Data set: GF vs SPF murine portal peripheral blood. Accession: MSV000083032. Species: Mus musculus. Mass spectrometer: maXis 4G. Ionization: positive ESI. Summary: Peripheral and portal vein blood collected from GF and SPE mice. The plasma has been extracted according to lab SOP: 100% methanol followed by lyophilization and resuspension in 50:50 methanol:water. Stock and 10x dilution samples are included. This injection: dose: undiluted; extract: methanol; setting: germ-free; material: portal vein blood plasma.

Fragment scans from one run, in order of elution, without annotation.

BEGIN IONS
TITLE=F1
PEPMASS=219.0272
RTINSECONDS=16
85.0287 12
100.1156 2
104.9928 3
118.0889 7
130.0493 3
141.0710 3
158.1192 2
159.1166 3
160.1319 3
160.9865 3
161.1352 2
176.1033 3
190.0866 3
200.1156 2
201.0844 4
201.2202 2
202.0793 3
203.0478 3
203.1424 3
219.0279 100
END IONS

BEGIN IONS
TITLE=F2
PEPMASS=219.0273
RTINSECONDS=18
85.0316 54
88.0221 11
90.0561 9
118.0866 10
129.0417 8
134.0641 11
139.0290 15
141.0933 12
150.9771 11
159.0713 8
160.0821 8
161.0956 10
161.9625 9
163.9704 13
175.0462 13
191.0519 14
193.0577 14
201.0832 5
202.1184 8
203.0646 10
217.1059 11
219.0289 100
END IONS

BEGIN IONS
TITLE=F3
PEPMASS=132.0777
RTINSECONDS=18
86.0618 1
86.0960 1
87.0570 2
88.0449 1
90.0562 28
91.0637 1
113.0153 1
114.0547 1
114.0927 1
114.8706 1
116.0716 9
132.0779 100
END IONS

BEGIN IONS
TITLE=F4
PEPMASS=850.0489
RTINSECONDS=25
158.0454 3
175.9891 6
203.0525 4
219.0240 4
299.9147 3
339.1413 3
413.8457 3
472.9649 6
543.9576 4
563.9647 3
655.9745 6
675.9763 3
807.9368 7
807.9998 100
809.0025 17
850.0509 15
END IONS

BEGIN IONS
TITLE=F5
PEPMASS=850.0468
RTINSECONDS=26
228.9097 7
236.9578 3
245.9331 5
246.9210 4
250.9108 4
299.9305 7
319.9311 7
337.9425 6
563.9681 5
807.9985 100
809.0098 14
809.0635 3
850.0528 15
END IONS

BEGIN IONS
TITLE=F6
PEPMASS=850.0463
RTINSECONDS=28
166.9510 4
175.9854 3
210.9216 3
245.9363 6
245.9834 4
249.9030 4
339.9460 4
451.9479 4
563.9622 5
675.9800 7
676.9792 4
807.8210 4
808.0027 100
809.0047 10
810.0357 4
850.0432 16
END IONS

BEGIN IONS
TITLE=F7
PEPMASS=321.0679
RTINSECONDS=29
130.1017 11
132.1056 27
133.1055 12
156.9830 14
176.0423 100
182.9575 12
191.9792 11
193.0622 23
203.0554 80
215.1133 12
219.0338 28
222.9302 12
223.9437 12
231.0323 15
237.0594 20
249.0484 13
249.0709 13
254.9404 14
259.0870 11
261.0483 13
294.1342 17
313.0790 13
END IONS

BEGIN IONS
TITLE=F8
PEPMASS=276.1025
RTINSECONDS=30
131.0215 17
132.1014 18
141.0079 18
148.0498 10
156.9807 20
159.0269 20
174.9970 26
177.0191 13
187.0366 15
190.9679 10
195.0703 9
200.0862 71
200.9450 9
203.0448 15
213.0247 23
223.0121 11
231.0338 10
244.0780 83
245.0815 9
257.2546 8
259.0331 30
276.1013 100
END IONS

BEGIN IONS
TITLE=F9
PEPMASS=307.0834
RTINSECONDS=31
76.0227 13
76.0421 33
84.0440 37
130.0510 100
132.1040 12
140.0181 12
142.0041 13
153.0672 11
177.0048 15
177.0293 20
179.0531 23
185.0662 11
205.0252 12
219.0204 11
224.0414 11
231.0478 23
235.0273 12
245.0569 11
259.0532 12
260.0307 17
305.2393 16
307.0812 18
END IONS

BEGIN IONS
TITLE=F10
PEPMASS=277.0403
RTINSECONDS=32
86.0976 23
115.0076 14
118.9399 17
133.1023 16
141.0094 40
149.0239 23
156.9820 15
175.0481 16
177.0219 26
185.0154 24
195.0204 14
200.0858 100
201.0919 40
206.0229 18
222.0516 24
231.0318 21
235.9618 21
241.0173 33
244.0783 56
249.0459 34
259.0329 48
277.0408 38
END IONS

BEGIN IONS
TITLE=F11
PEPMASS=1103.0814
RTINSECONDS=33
136.0746 7
165.0564 12
175.1219 6
182.0809 19
229.9207 3
321.9243 5
451.9723 4
565.9673 5
566.9518 3
675.9911 3
677.9953 7
789.9833 11
921.8448 3
922.0100 100
923.0076 17
924.0256 6
END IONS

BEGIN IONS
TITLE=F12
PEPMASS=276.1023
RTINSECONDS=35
123.0362 21
125.0171 20
125.1030 18
136.9048 12
141.0126 29
145.0327 16
145.0817 13
157.0129 13
159.0179 14
165.0071 20
173.0299 14
174.0309 13
189.0107 16
191.0396 20
200.0872 100
215.0408 14
226.0652 18
244.0785 28
258.1183 15
261.0224 20
264.9597 14
276.1062 52
END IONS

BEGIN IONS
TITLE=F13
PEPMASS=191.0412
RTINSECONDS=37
84.9588 22
85.9487 16
88.9718 11
90.9490 13
98.9674 13
105.0060 12
109.1034 12
121.9672 22
128.9891 18
131.9675 14
132.1045 100
143.9581 14
143.9995 28
146.9606 12
147.0047 11
163.0456 13
165.0038 12
168.9264 11
173.0421 16
174.9947 14
178.9208 12
191.0392 30
END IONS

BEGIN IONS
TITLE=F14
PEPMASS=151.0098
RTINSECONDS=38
82.0157 29
86.9926 25
88.0010 23
88.9553 10
89.0626 9
98.9816 7
100.0255 9
105.0025 8
106.0043 11
110.0100 17
113.9886 15
114.9874 83
118.9415 5
123.9797 8
128.0225 89
132.9987 100
133.9980 21
137.0306 19
142.0215 14
146.0307 10
148.0283 10
151.0097 87
END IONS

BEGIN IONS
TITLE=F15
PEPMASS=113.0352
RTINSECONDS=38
85.0638 8
90.9476 8
93.0339 9
106.9977 6
113.0355 100
END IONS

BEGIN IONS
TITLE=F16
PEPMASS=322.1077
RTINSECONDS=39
79.0229 9
86.0978 13
90.0377 17
95.0871 8
101.0556 7
130.0505 28
132.0782 7
137.1000 7
148.0644 11
176.0391 100
178.0356 8
193.0639 44
233.0218 8
244.9387 9
244.9868 7
259.9537 10
263.0735 9
275.0294 9
275.0546 7
277.1992 7
306.8474 9
322.1096 31
END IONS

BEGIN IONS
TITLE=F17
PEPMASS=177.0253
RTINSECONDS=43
84.9597 28
85.0342 10
86.9936 7
88.9528 8
99.0830 14
102.9723 23
113.0084 15
114.0130 7
121.0382 9
128.0238 11
128.9507 12
130.0164 41
130.9991 15
131.0185 22
131.9207 8
141.9648 15
149.0292 23
159.0121 25
160.0167 11
165.0049 10
167.0236 12
177.0248 100
END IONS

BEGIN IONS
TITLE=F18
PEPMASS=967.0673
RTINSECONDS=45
169.0494 7
216.9540 6
225.9363 6
227.9292 6
247.9345 12
267.0088 6
297.9359 9
320.9118 7
321.9228 7
342.9170 8
366.9174 6
412.9322 6
562.3905 5
565.9730 11
595.0270 8
611.8874 6
672.8539 8
750.2717 6
770.6032 6
922.0059 100
923.0109 14
955.1939 8
END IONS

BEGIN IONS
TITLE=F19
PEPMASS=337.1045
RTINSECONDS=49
127.0115 21
128.8810 15
166.9171 14
182.9532 20
196.9500 11
212.9268 13
213.9367 19
214.9674 10
227.0004 16
235.9332 16
246.9953 19
255.1325 12
276.9319 12
277.2128 13
288.8272 16
306.8168 13
307.2969 12
309.0105 14
318.0645 18
323.3885 13
326.8751 11
337.1095 100
END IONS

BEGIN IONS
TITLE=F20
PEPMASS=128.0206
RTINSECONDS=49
86.0986 15
86.9915 9
99.0792 11
100.0251 18
105.0068 19
109.0629 15
110.0094 100
110.0790 15
110.9740 18
118.0381 19
120.0374 16
128.0198 97
END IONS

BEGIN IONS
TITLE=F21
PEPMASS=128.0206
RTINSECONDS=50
82.0144 39
83.0876 11
84.9598 22
85.9650 10
86.9596 10
86.9946 24
97.0283 8
97.9939 12
99.0024 20
99.0426 16
105.0058 21
105.0746 4
110.0090 22
110.9782 8
113.0375 10
128.0200 100
END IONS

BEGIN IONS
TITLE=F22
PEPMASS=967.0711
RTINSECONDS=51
155.0300 9
246.9986 6
303.9707 6
321.9390 6
431.0820 6
453.9337 5
483.9645 7
560.3203 6
596.9788 7
603.7535 10
638.8948 8
677.9639 8
691.6975 10
712.8331 6
747.7678 6
749.9128 6
772.9664 7
790.0449 7
921.8907 6
922.0089 100
923.0054 31
925.0191 6
END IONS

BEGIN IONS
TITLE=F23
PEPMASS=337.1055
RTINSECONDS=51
118.9241 11
136.9328 9
159.1195 9
173.8998 10
197.9680 7
199.9603 11
206.0235 8
233.2139 11
234.8804 9
241.9458 7
244.9816 10
252.9900 7
258.9924 14
268.9286 7
272.8845 12
283.0886 8
291.0636 8
302.9562 9
307.9474 9
309.0117 8
317.2785 10
337.1072 100
END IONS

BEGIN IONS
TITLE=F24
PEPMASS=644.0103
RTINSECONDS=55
115.0461 7
168.0641 10
290.8676 11
316.2767 7
332.9099 8
342.8941 16
356.3274 12
369.9982 13
395.9892 10
409.0002 8
466.9822 8
485.0513 10
489.9398 8
505.8009 8
506.8061 7
507.0894 10
515.9906 9
549.1104 8
555.8384 13
599.9171 7
624.8325 8
644.0081 100
END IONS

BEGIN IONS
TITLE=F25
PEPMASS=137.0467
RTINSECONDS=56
79.0219 9
118.9214 7
120.0433 7
137.0460 100
END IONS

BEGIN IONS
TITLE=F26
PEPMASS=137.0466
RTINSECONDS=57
100.9295 10
100.9814 6
108.0252 8
108.0500 14
108.9540 7
112.0074 9
113.0380 8
115.8601 5
116.0118 20
117.0400 7
117.9337 6
118.9238 13
118.9411 15
119.9980 9
123.0281 11
128.9853 7
132.0108 8
133.9823 9
134.0314 8
134.9791 8
135.0652 4
137.0468 100
END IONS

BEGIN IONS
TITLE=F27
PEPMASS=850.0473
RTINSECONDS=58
164.9602 4
227.9256 4
243.9386 3
246.9193 3
248.9157 3
299.9247 3
319.9304 4
563.9761 4
675.9869 7
807.9988 100
808.9995 14
810.0099 7
850.0476 15
END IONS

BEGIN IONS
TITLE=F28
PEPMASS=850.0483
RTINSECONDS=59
215.9710 4
227.9303 8
245.9357 4
299.9352 10
317.9435 5
348.0661 3
448.9415 3
451.9597 4
452.9586 3
675.9861 7
696.0154 3
733.3565 3
807.9969 100
808.9998 18
850.0394 19
END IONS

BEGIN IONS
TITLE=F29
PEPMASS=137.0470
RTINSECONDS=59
118.9210 9
118.9434 4
125.0100 13
125.0276 10
126.9967 8
137.0473 100
END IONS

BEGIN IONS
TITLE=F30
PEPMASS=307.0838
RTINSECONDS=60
76.0414 9
84.0452 40
99.0497 7
105.0377 6
130.0510 100
131.0514 20
142.0349 9
177.0346 24
185.0384 9
199.0701 9
211.0430 6
231.0494 10
233.0580 6
248.0066 6
249.1006 6
257.0765 14
260.9733 6
267.0513 12
278.9785 8
290.0535 9
295.8831 9
305.2388 11
END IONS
